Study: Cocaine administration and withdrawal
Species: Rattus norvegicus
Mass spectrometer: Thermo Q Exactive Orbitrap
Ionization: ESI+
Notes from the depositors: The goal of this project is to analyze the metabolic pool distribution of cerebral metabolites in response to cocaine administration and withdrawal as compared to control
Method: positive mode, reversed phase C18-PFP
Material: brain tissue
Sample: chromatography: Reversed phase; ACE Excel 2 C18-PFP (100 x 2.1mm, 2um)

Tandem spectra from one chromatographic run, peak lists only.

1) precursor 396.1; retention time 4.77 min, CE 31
350.2	999
153.1	874
377.2	699
265.0	553
379.2	544
351.1	385
363.0	373
378.3	366
349.3	366
212.1	353

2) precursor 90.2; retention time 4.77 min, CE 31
72.1	999
62.1	245
61.4	132
73.2	44
58.2	43

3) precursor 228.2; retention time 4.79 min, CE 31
193.2	999
211.2	644
175.2	592
210.3	508
209.2	237
212.2	53
109.2	44
151.1	41

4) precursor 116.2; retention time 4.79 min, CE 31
70.1	999
84.2	100

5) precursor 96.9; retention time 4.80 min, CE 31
69.1	999
55.0	466
79.1	295
67.3	144
82.2	86

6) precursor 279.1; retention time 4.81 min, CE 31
201.1	999
202.1	101
279.1	88

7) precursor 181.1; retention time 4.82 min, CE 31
134.1	999
133.2	625
135.1	232
149.0	159
163.1	54
162.0	45
132.2	40

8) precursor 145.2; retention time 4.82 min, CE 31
85.1	999
127.1	584
86.2	68
103.1	52
99.2	47

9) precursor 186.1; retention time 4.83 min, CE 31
110.1	999
167.1	905
169.1	349
168.1	344
153.1	141
157.1	131
140.2	130
111.1	124
154.0	119
126.1	112

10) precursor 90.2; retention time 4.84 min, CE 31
72.1	999
62.1	320
61.4	65
73.1	47

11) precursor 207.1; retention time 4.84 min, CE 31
179.2	999
189.1	793
147.1	303
161.1	273
149.2	251
174.0	194
151.1	137
188.3	115
175.0	114
171.1	83

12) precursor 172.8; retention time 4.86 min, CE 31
141.1	999

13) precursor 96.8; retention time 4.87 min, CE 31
55.2	999
69.2	917
79.1	314
68.4	151

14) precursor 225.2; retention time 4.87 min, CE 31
100.1	999
143.1	68
207.2	40

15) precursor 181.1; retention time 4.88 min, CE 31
134.1	999
133.2	676
135.1	219
149.0	111
163.1	59
132.3	52
162.0	45

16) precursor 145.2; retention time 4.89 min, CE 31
85.1	999
127.1	540
86.1	61
99.1	47
103.2	45

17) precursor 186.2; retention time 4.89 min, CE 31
110.1	999
167.1	843
71.1	742
169.0	543
57.1	538
168.3	408
85.1	406
157.2	198
140.1	189
153.0	178

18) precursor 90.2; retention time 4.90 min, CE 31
72.0	999
62.1	290
61.3	145
73.2	74

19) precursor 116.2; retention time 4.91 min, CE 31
70.1	999
84.1	88

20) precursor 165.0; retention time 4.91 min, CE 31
133.0	999
132.1	107

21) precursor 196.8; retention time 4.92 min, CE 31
179.1	999
164.0	834
178.1	542
150.2	516
154.1	464
151.2	452
137.2	284
123.1	238
165.0	222
141.1	168

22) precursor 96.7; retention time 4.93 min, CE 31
69.1	999
55.2	530
79.1	390
57.2	52

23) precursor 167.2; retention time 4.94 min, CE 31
135.0	999
120.1	631
121.1	133
149.1	98
148.0	43

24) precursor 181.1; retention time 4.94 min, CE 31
134.1	999
133.1	649
135.1	230
149.0	66
163.1	53
132.3	50
162.0	50

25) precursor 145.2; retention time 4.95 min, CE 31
85.1	999
127.1	610
86.2	69
99.1	55
103.1	53

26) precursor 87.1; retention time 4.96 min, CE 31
69.2	999
55.2	195
57.2	45

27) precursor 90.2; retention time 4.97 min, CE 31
72.1	999
62.0	432
61.0	120
73.0	54

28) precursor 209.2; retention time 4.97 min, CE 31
194.2	999
209.2	745
195.2	129

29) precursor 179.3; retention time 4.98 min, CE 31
109.1	999
95.1	631
123.0	431
119.1	336
161.2	330
133.1	255
81.1	227
121.1	199
105.2	190
135.1	175

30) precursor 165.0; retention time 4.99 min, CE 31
133.1	999
132.1	61

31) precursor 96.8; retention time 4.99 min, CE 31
69.1	999
55.1	926
79.1	252
59.1	147
78.0	60

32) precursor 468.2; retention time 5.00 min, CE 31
451.2	999
450.5	515
393.3	357
449.3	219
435.1	170
458.6	151
436.3	118
394.2	108
431.3	96
421.2	84

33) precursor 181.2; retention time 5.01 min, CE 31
134.1	999
133.2	634
135.1	314
149.0	90
163.1	69
132.3	53
162.1	46

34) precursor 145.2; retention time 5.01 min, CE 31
85.1	999
127.1	546
86.1	66
103.2	45
99.2	42

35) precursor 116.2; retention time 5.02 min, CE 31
70.1	999
84.0	85

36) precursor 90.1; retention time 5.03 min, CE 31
72.1	999
61.9	428
60.8	103
58.1	82
73.2	53

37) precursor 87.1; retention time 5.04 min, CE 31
69.2	999
55.1	936
57.2	87

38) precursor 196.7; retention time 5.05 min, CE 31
168.1	999
179.2	637
167.0	355
178.1	332
163.9	323
151.2	300
154.1	298
137.1	209
169.2	160
150.1	114

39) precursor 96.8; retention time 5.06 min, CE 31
55.3	999
69.2	462
79.2	137
68.3	127
66.9	71
56.0	64

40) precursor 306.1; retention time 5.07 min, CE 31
288.9	999
271.3	147
145.0	81
216.7	60

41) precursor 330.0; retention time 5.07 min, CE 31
295.2	999

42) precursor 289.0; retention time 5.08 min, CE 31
270.2	999
271.2	315
118.1	126
144.1	92
257.0	77
145.1	68
243.1	60

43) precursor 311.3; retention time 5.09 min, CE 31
311.2	999
293.3	731
279.0	597
278.1	502
267.2	408
167.2	339
294.4	283
292.2	258
264.7	224
282.6	223

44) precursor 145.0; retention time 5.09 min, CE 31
85.1	999
127.1	751
73.1	435
99.1	90
86.2	70
103.2	56
126.2	53

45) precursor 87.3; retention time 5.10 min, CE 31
55.1	999
69.1	680
57.2	94

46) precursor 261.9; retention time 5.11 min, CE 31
243.3	999
230.0	707
233.1	557
229.0	501
215.2	403
219.1	389
244.2	378
201.1	333
205.2	317
191.2	292

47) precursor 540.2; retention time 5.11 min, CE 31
523.2	999
522.6	646
507.0	380
521.4	328
510.9	254
508.3	215
509.4	163
493.2	147
465.2	111
456.1	102

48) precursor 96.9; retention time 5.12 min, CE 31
69.1	999
55.2	458
79.2	108

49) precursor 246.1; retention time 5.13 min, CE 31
229.1	999
228.2	567
227.1	561
199.1	197
213.1	119
156.2	105
200.1	104
201.0	72
215.0	72
203.1	66

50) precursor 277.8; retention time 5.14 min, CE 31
259.1	999
235.1	494
201.1	489
219.2	430
241.2	413
260.2	269
245.0	250
231.1	114
246.0	107
217.2	105

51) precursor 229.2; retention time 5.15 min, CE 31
155.1	999
154.3	197
173.0	89
109.2	44

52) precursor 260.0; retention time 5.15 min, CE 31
204.2	999
185.1	435
241.2	392
186.1	232
227.1	144
167.1	140
94.2	128
242.1	102
146.2	102
158.2	100

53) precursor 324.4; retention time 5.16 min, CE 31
306.3	999
100.1	359
305.3	311
288.3	218
287.2	198
307.4	148
221.2	118
113.2	114
262.3	76
280.3	72

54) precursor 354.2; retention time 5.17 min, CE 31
174.8	999
103.1	709
336.7	281

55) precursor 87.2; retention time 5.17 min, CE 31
55.1	999
69.1	853
57.2	102

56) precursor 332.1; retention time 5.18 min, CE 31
297.1	999
313.2	42

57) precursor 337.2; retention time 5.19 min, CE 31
319.3	999
263.2	719
305.0	225
292.9	195
197.0	170
336.9	149
320.2	141
308.2	102
285.1	99
277.4	85

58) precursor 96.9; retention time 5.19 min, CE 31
69.2	999
55.1	325
97.3	120
68.6	92
78.9	40

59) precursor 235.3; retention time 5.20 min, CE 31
179.1	999
180.2	96

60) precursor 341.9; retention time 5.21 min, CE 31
309.1	999
323.2	805
324.4	584
325.2	449
310.1	297
295.2	285
311.0	262
281.2	251
313.2	241
285.2	208
